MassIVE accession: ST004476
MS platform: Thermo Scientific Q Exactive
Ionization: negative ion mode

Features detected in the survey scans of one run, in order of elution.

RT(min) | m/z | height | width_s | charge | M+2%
6.35 | 205.160 | 6.0e4 | 25 | - | -
6.35 | 999.009 | 5.8e4 | 7 | - | -
6.36 | 70.965 | 1.1e5 | 5 | - | -
6.36 | 927.010 | 7.7e4 | 7 | - | -
6.36 | 196.064 | 6.7e4 | 52 | - | -
6.36 | 696.996 | 6.7e4 | 18 | - | -
6.36 | 693.002 | 6.1e4 | 2 | - | -
6.36 | 590.656 | 5.8e4 | 3 | - | -
6.37 | 533.660 | 6.6e4 | 4 | - | -
6.37 | 943.345 | 7.8e4 | 7 | - | -
6.37 | 892.006 | 7.2e4 | 15 | - | -
6.37 | 435.988 | 6.0e4 | 3 | - | -
6.38 | 141.030 | 9.0e4 | 46 | - | -
6.38 | 704.499 | 8.3e4 | 4 | - | -
6.38 | 805.332 | 8.1e4 | 3 | - | -
6.38 | 608.325 | 7.3e4 | 5 | - | -
6.38 | 87.999 | 6.1e4 | 55 | - | -
6.38 | 656.669 | 8.3e4 | 15 | - | -
6.38 | 919.507 | 8.1e4 | 4 | - | -
6.38 | 755.506 | 5.7e4 | 3 | - | -
6.39 | 365.246 | 1.3e5 | 2 | - | -
6.39 | 930.261 | 5.7e4 | 3 | 2 | -
6.40 | 840.333 | 6.3e4 | 4 | - | -
6.40 | 573.988 | 6.1e4 | 4 | - | -
6.40 | 603.665 | 9.6e4 | 13 | - | -
6.40 | 407.323 | 9.3e4 | 9 | - | -
6.40 | 566.998 | 8.9e4 | 12 | - | -
6.40 | 442.659 | 8.3e4 | 6 | - | -
6.40 | 784.669 | 7.3e4 | 7 | - | -
6.40 | 194.057 | 6.1e4 | 10 | - | -
6.40 | 151.040 | 6.0e4 | 7 | - | -
6.40 | 769.331 | 6.0e4 | 4 | - | -
6.41 | 490.988 | 7.5e4 | 41 | - | -
6.41 | 311.169 | 6.8e4 | 13 | - | -
6.42 | 169.007 | 9.9e4 | 63 | - | -
6.42 | 891.508 | 8.7e4 | 6 | - | -
6.42 | 948.005 | 9.1e4 | 2 | - | -
6.42 | 393.649 | 9.0e4 | 13 | - | -
6.42 | 679.659 | 8.2e4 | 3 | - | -
6.42 | 676.000 | 7.4e4 | 41 | - | -
